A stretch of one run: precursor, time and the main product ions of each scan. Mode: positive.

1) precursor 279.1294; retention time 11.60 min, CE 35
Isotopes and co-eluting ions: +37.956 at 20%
131.906 6
147.004 64
148.888 11
150.070 8
166.857 13
204.821 29
206.777 5
213.170 10
215.265 16
218.190 6
232.994 20
235.180 4
237.108 4
243.227 5
252.059 10
259.263 18
261.263 100
262.161 13

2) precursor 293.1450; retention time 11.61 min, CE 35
130.032 7
147.095 100
262.964 5
275.098 11

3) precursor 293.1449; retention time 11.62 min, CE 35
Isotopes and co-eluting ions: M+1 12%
130.018 7
146.979 100
275.232 5

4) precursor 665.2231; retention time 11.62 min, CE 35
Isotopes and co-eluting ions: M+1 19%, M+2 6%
309.203 9
325.372 16
356.783 41
501.009 90
503.016 38
519.245 100
520.966 35
533.146 56
575.912 21
605.335 25

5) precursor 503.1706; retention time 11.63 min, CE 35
299.101 43
308.665 16
313.043 86
335.348 62
357.853 16
371.976 79
375.309 37
429.491 27
467.413 36
485.136 100

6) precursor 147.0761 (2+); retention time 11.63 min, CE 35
129.959 100

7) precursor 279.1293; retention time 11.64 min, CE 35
111.072 6
133.153 10
142.128 5
150.166 17
198.938 8
201.218 10
206.963 19
215.176 5
216.930 15
218.886 6
219.964 6
225.885 8
233.069 48
237.222 24
249.150 8
261.012 100
262.258 24
264.290 8

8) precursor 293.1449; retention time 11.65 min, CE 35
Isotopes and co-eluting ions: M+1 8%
129.972 8
147.022 100
275.157 4

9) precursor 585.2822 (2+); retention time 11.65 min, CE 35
404.531 30
419.839 22
438.438 41
486.936 52
492.942 100
525.224 51
539.305 58

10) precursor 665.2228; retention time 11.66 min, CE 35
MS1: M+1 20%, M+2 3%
460.652 61
500.289 87
518.674 76
529.213 100
605.017 19
647.350 17

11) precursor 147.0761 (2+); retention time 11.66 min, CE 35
129.977 100

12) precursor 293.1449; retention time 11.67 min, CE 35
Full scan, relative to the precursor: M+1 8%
130.021 19
132.099 38
139.907 3
147.014 100
148.045 65
172.035 5
173.942 7
232.829 8
235.226 7
248.131 30
250.087 6
258.132 26
266.156 16
273.794 3
275.134 38
276.211 26
276.965 3

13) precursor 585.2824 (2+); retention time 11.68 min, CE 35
342.388 88
404.776 35
525.381 81
568.199 100

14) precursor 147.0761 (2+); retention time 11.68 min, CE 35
129.976 100

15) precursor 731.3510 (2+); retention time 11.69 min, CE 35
567.063 42
595.635 32
947.496 100

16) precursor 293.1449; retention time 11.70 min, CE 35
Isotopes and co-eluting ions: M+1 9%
129.895 7
131.896 15
146.976 100
148.087 63
159.157 4
265.101 4
275.186 47
276.141 32

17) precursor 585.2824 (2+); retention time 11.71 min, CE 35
473.021 100

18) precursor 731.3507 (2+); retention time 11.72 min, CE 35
949.348 100

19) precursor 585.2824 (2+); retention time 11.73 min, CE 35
323.013 100

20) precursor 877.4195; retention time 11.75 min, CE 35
859.116 100

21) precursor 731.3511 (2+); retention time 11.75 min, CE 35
1040.297 63
1444.755 100

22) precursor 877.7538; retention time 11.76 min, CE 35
816.891 100

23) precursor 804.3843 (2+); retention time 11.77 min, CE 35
317.310 28
453.692 28
491.313 15
1602.507 100

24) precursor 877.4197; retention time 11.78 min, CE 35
506.392 100
830.752 83

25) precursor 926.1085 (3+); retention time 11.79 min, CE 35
778.105 56
806.134 79
927.843 100

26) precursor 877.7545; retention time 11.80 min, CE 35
505.552 100

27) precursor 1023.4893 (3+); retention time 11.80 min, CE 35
660.270 38
771.271 70
779.322 100
791.457 19
890.807 23

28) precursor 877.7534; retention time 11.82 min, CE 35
876.599 100

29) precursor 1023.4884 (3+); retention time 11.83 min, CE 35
780.196 100

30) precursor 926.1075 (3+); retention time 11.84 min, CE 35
926.002 100

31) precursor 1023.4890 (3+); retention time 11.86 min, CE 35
503.963 100
596.186 26
791.291 36
898.193 23

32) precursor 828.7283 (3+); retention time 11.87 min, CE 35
771.750 100

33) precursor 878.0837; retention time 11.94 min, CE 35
729.690 100

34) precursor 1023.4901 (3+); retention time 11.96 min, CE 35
892.168 100

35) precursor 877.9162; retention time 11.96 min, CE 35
622.839 100

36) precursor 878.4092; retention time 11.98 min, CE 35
855.282 100

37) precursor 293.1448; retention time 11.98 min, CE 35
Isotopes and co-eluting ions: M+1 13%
130.038 6
135.169 7
147.021 100
148.047 68
215.004 3
232.101 6
235.033 7
250.802 6
258.272 6
263.308 4
275.716 31

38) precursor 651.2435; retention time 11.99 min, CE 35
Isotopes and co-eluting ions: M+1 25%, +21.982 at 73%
519.426 77
608.033 100
634.213 31

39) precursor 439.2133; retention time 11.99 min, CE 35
138.074 11
188.122 13
219.205 13
229.113 67
234.089 12
261.168 16
288.894 61
290.827 47
293.288 11
313.065 14
320.203 14
349.246 90
350.986 45
362.805 16
366.028 14
379.009 16
421.221 100
422.279 30

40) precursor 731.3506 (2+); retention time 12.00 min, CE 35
944.878 100

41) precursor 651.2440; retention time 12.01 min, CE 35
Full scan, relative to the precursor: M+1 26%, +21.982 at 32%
553.454 47
632.562 100

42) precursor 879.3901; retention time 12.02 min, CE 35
767.364 100

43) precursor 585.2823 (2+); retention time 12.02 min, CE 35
324.993 33
349.147 100
392.450 57
405.053 19
413.211 83
438.157 24
465.941 33
487.250 83
493.234 16
540.207 19
549.443 42
568.196 57

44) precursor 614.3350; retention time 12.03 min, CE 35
450.305 31
465.865 21
539.401 100

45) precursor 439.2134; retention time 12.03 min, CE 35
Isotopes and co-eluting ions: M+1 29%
234.065 20
235.189 15
243.150 10
277.176 15
288.844 25
290.896 25
292.969 47
298.250 17
319.114 10
337.081 17
341.199 27
349.068 100
351.051 20
379.056 22
395.325 16
403.266 9
421.115 70
422.189 9

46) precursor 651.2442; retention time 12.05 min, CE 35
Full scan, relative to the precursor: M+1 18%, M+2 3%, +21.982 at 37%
290.349 49
361.035 16
425.370 77
506.825 40
616.135 100

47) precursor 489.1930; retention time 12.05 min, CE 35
147.029 100
148.057 63
149.135 11
239.186 6
261.273 11
267.141 7
268.303 12
344.155 60
345.188 54
360.372 15
361.299 18
362.342 25
374.333 13
379.186 12
380.179 17
419.046 14
472.761 23
473.391 31

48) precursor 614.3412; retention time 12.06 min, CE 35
321.978 31
407.963 9
414.487 19
458.441 36
468.052 48
480.186 7
516.028 18
524.141 6
552.427 31
596.218 100
597.527 9
604.731 21

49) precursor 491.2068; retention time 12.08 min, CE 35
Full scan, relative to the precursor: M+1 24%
147.119 81
148.060 100
149.059 30
296.343 7
311.105 13
344.199 14
345.266 50
360.213 19
361.229 26
362.206 12
369.206 9
378.138 11
379.218 13
380.253 19
420.080 9
447.166 10
472.474 12
473.124 18

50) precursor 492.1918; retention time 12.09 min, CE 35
147.063 27
147.997 100
149.032 6
182.942 9
345.356 13
346.121 30

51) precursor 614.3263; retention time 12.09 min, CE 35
333.870 16
353.268 5
381.115 14
467.106 73
467.971 100
469.211 25
484.780 24
516.064 58
522.529 11
541.382 32
560.012 4
596.126 66

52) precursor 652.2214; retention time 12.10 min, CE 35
253.203 8
258.765 9
271.178 7
288.962 39
307.255 18
324.237 6
325.012 100
338.992 13
353.987 6
449.370 6
454.240 5
472.255 15
487.115 45
503.687 5
505.016 26
528.613 5
554.184 12
634.395 5

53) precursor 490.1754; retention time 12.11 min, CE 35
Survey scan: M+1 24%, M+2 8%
147.965 100
149.026 4
183.061 11
345.041 6
346.135 13

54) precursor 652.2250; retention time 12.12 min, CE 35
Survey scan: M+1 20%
253.133 3
288.712 46
306.682 9
310.355 4
324.842 100
342.870 5
357.051 4
471.990 5
486.054 6
486.915 43
489.910 6
505.041 17

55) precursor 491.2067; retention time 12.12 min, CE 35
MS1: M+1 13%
147.033 19
147.980 100
149.079 28
263.888 5
315.165 4
343.939 16
344.886 6
360.301 15
361.182 12
362.128 30
378.244 13
379.118 23
380.014 25
393.328 5
418.810 4
474.344 16

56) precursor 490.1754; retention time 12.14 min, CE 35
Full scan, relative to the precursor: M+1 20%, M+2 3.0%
147.984 100
264.078 3
360.158 41
361.217 11
378.079 42
379.226 8

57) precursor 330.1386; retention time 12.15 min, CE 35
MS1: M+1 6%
129.963 13
147.959 100
239.231 6
284.142 6
301.103 5
312.127 37
315.329 3

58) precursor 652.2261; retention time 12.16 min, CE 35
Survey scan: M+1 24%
271.039 23
289.133 62
303.795 8
306.680 17
310.226 7
325.219 100
338.682 11
342.740 22
472.076 24
486.404 23
487.161 39
490.118 11
504.417 18
548.975 8
572.715 9
579.464 10
581.047 6
634.239 10

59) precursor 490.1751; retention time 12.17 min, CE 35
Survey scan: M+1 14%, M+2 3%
147.945 100
264.030 5
360.077 55
361.205 12
378.082 53
379.210 12

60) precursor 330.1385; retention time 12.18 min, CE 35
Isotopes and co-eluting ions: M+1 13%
130.149 7
147.187 4
148.110 100
238.028 5
239.142 9
267.994 4
312.126 25
313.081 3

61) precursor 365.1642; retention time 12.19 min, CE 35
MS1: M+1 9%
147.128 10
165.063 7
182.968 100
203.096 4
274.136 64
274.958 9
305.239 9
347.168 15
348.096 3

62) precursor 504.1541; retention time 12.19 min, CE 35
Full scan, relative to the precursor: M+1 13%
148.053 100
322.023 3
356.959 23
368.194 5
384.246 4
406.373 3
486.322 5

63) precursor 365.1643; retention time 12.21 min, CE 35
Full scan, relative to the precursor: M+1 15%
111.050 4
147.034 12
165.013 17
183.078 100
274.136 75
275.272 3
283.209 6
288.200 4
305.237 13
347.199 8

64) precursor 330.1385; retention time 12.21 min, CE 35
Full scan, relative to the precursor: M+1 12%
120.089 6
129.981 3
148.039 100
223.067 3
238.153 3
239.139 22
286.306 5

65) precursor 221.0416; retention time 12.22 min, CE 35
68.961 3
89.944 6
112.964 5
117.096 4
122.154 10
129.993 19
130.876 11
151.112 5
164.895 3
174.043 12
176.042 7
184.029 3
193.002 16
202.137 18
203.171 100
204.176 11

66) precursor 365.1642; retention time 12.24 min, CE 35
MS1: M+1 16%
147.017 11
165.120 14
182.991 100
274.165 50
274.953 3
283.053 7
283.858 8
305.179 6
347.217 9

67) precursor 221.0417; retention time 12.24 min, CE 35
72.955 5
85.057 6
89.061 6
91.891 8
113.023 14
121.096 11
131.114 54
132.936 11
143.088 9
152.873 5
161.071 31
165.105 22
192.040 9
192.785 12
200.033 20
201.937 19
203.085 100
204.003 24

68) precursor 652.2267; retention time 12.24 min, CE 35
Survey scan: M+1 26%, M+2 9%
241.067 3
258.858 4
271.091 8
288.858 35
306.788 7
310.032 35
324.915 96
342.945 16
451.073 5
472.089 10
486.917 14
489.939 100
504.972 7

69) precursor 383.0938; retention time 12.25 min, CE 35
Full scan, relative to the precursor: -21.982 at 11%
214.188 13
265.285 6
284.307 4
285.116 6
287.258 5
292.170 30
292.987 37
302.109 3
303.334 6
305.173 5
312.377 7
321.103 13
338.174 16
339.161 9
341.873 6
347.282 6
365.147 100
366.321 16

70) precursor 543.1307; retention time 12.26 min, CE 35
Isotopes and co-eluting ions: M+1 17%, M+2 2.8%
363.142 12
381.225 100

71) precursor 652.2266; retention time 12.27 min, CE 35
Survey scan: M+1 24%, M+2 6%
271.153 6
288.951 20
306.922 4
310.157 29
325.047 79
342.841 17
472.098 5
486.805 12
489.951 100
504.847 4

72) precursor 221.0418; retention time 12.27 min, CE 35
84.054 7
84.999 15
90.001 6
91.934 6
113.094 51
130.019 27
131.028 31
153.141 10
159.059 13
160.986 21
171.978 6
174.112 30
175.221 54
176.113 14
191.022 11
200.091 7
202.123 37
203.127 100

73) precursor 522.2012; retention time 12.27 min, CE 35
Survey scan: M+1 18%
147.978 100
164.998 7
182.979 69
271.275 16
288.825 12
298.330 16
324.369 19
325.028 91
326.266 6
339.316 7
340.106 24
341.940 14
342.805 50
375.199 5
468.515 4
487.435 4
503.852 5
504.730 73

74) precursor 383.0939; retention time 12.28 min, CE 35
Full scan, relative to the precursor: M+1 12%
214.212 22
245.059 6
264.854 6
270.040 5
286.079 8
291.286 100
292.221 14
293.171 8
294.963 12
307.343 7
323.283 29
330.249 5
333.889 6
338.164 5
348.255 5
364.663 28
365.280 75
366.184 28

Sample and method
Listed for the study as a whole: Petroselinum crispum, blank sample
Mass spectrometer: LTQ-FT (Thermo Fisher Scientific)
Sample: treatment: cultivation shelf grown; cultivar: Paramount; tissue: root
Title: LC-MS analysis of parsley
